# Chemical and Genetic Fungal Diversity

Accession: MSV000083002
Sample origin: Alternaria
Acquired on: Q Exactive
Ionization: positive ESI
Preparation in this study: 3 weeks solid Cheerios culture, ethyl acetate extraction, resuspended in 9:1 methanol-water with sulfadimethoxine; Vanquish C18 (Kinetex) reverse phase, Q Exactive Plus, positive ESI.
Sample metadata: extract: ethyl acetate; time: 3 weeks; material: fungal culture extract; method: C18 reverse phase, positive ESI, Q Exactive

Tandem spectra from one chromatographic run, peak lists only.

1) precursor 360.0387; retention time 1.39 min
360.0383 100
272.0801 2
258.0931 2
257.0902 7
216.1230 2
116.1070 5
81.0698 2

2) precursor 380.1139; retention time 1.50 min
380.1124 5
335.0570 12
317.0457 31
300.0383 7
299.0349 100
288.0386 6
287.0349 80
257.0248 12
245.0245 5
190.0865 6

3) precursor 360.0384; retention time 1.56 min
360.0383 100
257.0900 8
216.1233 3
116.1071 5

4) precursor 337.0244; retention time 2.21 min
319.1526 4
301.1432 4
238.9638 6
122.0316 5
121.0649 5
121.0285 100
97.0649 8
90.9477 4
79.0542 4
55.9347 9

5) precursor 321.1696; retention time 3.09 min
321.1676 100
303.0900 20
231.1382 71
213.1276 65
207.0652 24
185.1326 24
171.1169 43
161.0963 24
151.0391 68
97.0285 46

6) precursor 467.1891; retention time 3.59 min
467.1835 100
450.1776 3
449.1740 24
435.2004 10
431.1674 12
417.1896 2
381.1523 5
365.1573 3
319.1517 4
251.1253 3

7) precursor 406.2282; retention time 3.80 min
406.2281 88
389.2315 7
388.2178 4
387.2148 14
359.2194 3
305.1362 3
248.1703 23
247.1670 100
163.0366 12
86.0964 10

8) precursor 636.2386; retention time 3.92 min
636.2392 100
458.1472 11
457.1449 66
456.1507 5
442.0848 7
440.1371 3
439.1341 16
278.0503 14
180.1019 5
124.0394 4

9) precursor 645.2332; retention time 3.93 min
449.1321 13
448.1289 100
419.0899 2
393.0692 10
392.0664 95
374.0555 4
350.0560 2
345.0165 6
336.0039 15
334.9952 2

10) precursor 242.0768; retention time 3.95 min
242.0765 100
213.1277 3
201.1205 5
200.1180 47
199.1155 13
197.1330 2
183.1165 2
183.0925 2
171.1169 3
155.0968 3

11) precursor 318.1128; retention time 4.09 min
301.1437 8
295.0966 16
290.0913 24
276.1789 28
272.0808 100
254.0699 13
179.1068 7
161.0962 14
135.1000 6
134.0966 9

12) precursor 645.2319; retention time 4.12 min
465.1079 11
452.2176 6
449.1313 14
448.1292 100
422.0898 16
393.0701 10
392.0667 90
376.0824 6
345.0167 6
336.0041 14

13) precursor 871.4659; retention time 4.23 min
456.2299 12
455.2266 66
440.2345 16
439.2314 100
403.2108 3
350.1881 2
349.1846 14
331.1740 5
313.1633 3
306.1428 2

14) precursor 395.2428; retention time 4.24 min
359.2217 96
327.1954 80
197.0808 100
153.0546 76
149.1324 73
139.0390 74
135.1168 74
121.1012 71
109.1012 79
107.0855 77

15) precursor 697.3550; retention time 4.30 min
448.1285 2
402.1967 14
401.1933 100
392.0666 1
319.1515 8
262.1502 1
261.1462 12
243.1357 1
163.0366 1

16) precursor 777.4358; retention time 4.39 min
443.2058 1
414.2147 13
413.2118 100
388.2173 7
387.2141 44
386.2025 1
381.1859 2
379.1607 2
247.1670 6
139.0730 7

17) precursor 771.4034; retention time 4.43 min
438.2189 14
437.2158 100
419.2096 2
401.1944 6
358.1808 1
357.1783 8
317.1715 1
211.0843 1
202.0840 2
196.0946 12

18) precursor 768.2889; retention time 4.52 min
572.1892 21
571.1862 100
431.1391 34
392.0738 16
391.0712 70
374.0812 25
363.0759 9
356.0705 23
335.0088 18
307.0138 28

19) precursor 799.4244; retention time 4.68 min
440.2343 16
439.2314 100
438.2188 8
437.2159 40
417.2499 2
403.2103 3
385.1984 15
383.1834 4
245.1512 6
134.0965 3

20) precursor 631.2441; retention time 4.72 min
613.2326 49
473.1861 51
416.1281 100
398.1175 41
392.0746 22
391.0713 89
335.0087 35
307.0138 64
276.0807 19
274.0650 18

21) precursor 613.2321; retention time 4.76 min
613.2316 65
473.1858 77
448.1289 35
416.1278 100
398.1170 34
392.0706 53
391.0710 79
307.0136 50
276.0806 38
274.0650 36

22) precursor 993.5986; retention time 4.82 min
578.3597 18
577.3566 98
492.3042 25
475.2967 16
474.2935 100
430.3036 17
376.2205 12
366.2077 7
365.2043 64
252.1204 7

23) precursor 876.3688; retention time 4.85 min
679.2645 3
449.1319 15
448.1289 100
446.1332 3
439.2320 3
393.0691 10
392.0664 85
374.0558 4
345.0166 4
336.0039 11

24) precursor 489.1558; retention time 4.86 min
449.1321 12
448.1288 78
393.0691 12
392.0663 100
374.0557 6
350.0554 4
345.0165 9
336.0038 20
334.9957 3
278.9823 4

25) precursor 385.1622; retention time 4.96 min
385.1601 100
297.1461 3
246.0740 1
245.1514 7
244.1384 1
206.0506 4
205.0472 77
204.1075 1
203.1043 20
190.0629 2

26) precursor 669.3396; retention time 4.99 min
639.3287 6
608.3062 10
607.3035 60
370.1885 3
369.1855 35
338.1623 8
337.1594 100
325.1593 10
293.1333 9
261.1071 18

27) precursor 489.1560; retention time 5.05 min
449.1319 11
448.1288 81
393.0692 11
392.0663 100
374.0559 5
350.0556 4
345.0166 9
336.0038 20
278.9823 4
165.1274 6

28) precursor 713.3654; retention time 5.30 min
683.3546 18
652.3315 18
651.3292 100
413.2116 10
369.1854 29
338.1623 5
337.1593 65
261.1071 7
207.0990 11
177.0883 10

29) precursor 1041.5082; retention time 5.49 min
1041.5074 9
845.4077 2
648.3049 3
449.1316 11
448.1285 100
393.0689 8
392.0661 85
374.0558 3
345.0162 4
336.0037 10

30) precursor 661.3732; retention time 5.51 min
315.1776 8
301.1620 14
284.1541 6
283.1515 78
269.1357 4
253.1409 5
208.1023 5
207.0990 100
177.0884 83
163.0727 4

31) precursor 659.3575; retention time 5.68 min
462.1453 7
406.0817 6
301.1619 19
284.1541 4
283.1514 62
269.1354 7
253.1409 10
208.1023 5
207.0989 100
177.0883 85

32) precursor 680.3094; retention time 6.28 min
680.3102 46
637.2930 27
610.2642 20
609.2614 90
466.1350 13
465.1319 100
438.1444 23
421.1423 13
412.1571 38
364.0719 15

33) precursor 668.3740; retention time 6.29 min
625.3851 24
624.3823 100
606.3731 8
547.2996 13
529.2888 8
421.2735 9
186.1061 29
185.0983 28
127.0325 30
69.0700 9

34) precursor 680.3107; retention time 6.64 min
680.3108 43
637.2931 28
610.2647 18
609.2615 93
466.1349 13
465.1320 100
438.1446 24
421.1422 14
412.1570 39
364.0717 14

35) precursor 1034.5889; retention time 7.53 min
681.3132 17
680.3107 98
637.2930 28
610.2642 17
609.2612 100
474.2589 9
465.1319 66
440.1888 9
438.1448 18
412.1568 28

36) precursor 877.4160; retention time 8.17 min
681.3141 22
680.3110 86
662.3013 66
609.2616 60
483.2069 25
465.1322 73
448.1287 100
438.1448 88
392.0661 70
364.0717 31

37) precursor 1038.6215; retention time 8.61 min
681.3135 22
680.3107 100
637.2930 30
610.2643 20
609.2613 96
465.1318 68
438.1442 15
421.1414 9
412.1568 26
184.0735 25

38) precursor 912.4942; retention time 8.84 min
912.4940 72
869.4757 21
841.4435 61
525.2415 29
502.2249 74
501.2177 44
484.2145 100
430.1677 30
412.1572 92
410.1415 23

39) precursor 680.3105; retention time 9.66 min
680.3107 47
637.2926 29
610.2646 21
609.2612 98
466.1346 13
465.1318 100
438.1446 23
421.1418 15
412.1568 39
364.0716 13

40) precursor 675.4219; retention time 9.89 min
675.4204 100
419.1816 1
393.2588 1
337.2335 2
120.0890 1
119.0853 2
109.1013 2
95.0855 1
83.0855 1
81.0700 1

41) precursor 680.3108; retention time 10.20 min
680.3110 41
637.2932 28
610.2646 17
609.2617 89
466.1347 14
465.1321 100
440.1895 12
438.1447 23
421.1423 13
412.1572 35

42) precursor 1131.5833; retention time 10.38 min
1131.5762 74
913.4980 32
912.4943 100
841.4425 51
769.3870 22
525.2410 32
502.2256 42
501.2180 22
484.2144 53
412.1564 54

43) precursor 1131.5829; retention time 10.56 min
1131.5822 80
913.4965 28
912.4939 100
841.4429 50
525.2412 35
502.2249 49
501.2175 24
484.2143 72
465.1319 24
412.1570 65

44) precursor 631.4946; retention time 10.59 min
631.4908 15
587.4419 13
586.4381 45
531.3794 12
530.3760 44
475.3165 26
474.3130 100
419.2539 10
418.2505 45
362.1877 17

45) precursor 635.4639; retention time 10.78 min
635.4643 100
496.4210 6
495.4174 33
163.0366 8

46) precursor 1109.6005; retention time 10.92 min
912.4941 51
894.4825 49
680.3100 87
637.2925 34
609.2599 100
501.2172 59
484.2141 33
483.2062 28
465.1318 83
412.1568 61

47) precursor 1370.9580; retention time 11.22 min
664.4564 40
663.4529 71
608.3941 23
607.3907 45
552.3320 24
551.3287 53
496.2691 39
495.2657 100
440.2062 15
439.2029 44

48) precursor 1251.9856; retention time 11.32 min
607.3908 26
551.3289 30
496.2691 24
495.2659 71
439.2029 43
383.1403 20
324.2896 31
308.2946 51
307.2832 21
306.2791 100

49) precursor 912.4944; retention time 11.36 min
912.4940 52
841.4430 49
525.2412 47
502.2251 62
501.2180 37
485.2191 21
484.2145 100
430.1680 30
412.1572 85
410.1412 23

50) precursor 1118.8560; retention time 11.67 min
1118.8558 75
922.7531 26
921.7496 100
920.7381 28
641.5092 14
640.4979 8
639.4951 20
321.2398 19
319.2243 8
220.0905 30

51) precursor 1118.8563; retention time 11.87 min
1118.8546 85
922.7536 22
921.7492 100
920.7380 31
641.5104 12
640.4986 8
639.4946 18
321.2397 16
319.2242 7
220.0944 31

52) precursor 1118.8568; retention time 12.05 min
1118.8557 79
922.7534 23
921.7496 100
920.7386 29
641.5099 14
640.4986 8
639.4949 16
321.2399 18
319.2243 6
220.0945 28

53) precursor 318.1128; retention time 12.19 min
318.1135 13
313.1068 5
295.0964 39
290.0912 30
277.0863 9
273.0836 6
272.8556 6
272.0807 100
254.0696 13
236.0580 5

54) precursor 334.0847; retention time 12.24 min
334.0848 38
311.0689 24
294.0611 9
293.0583 100
289.0558 5
288.0530 64
270.0424 62
252.0309 6
176.9846 4
158.9739 8
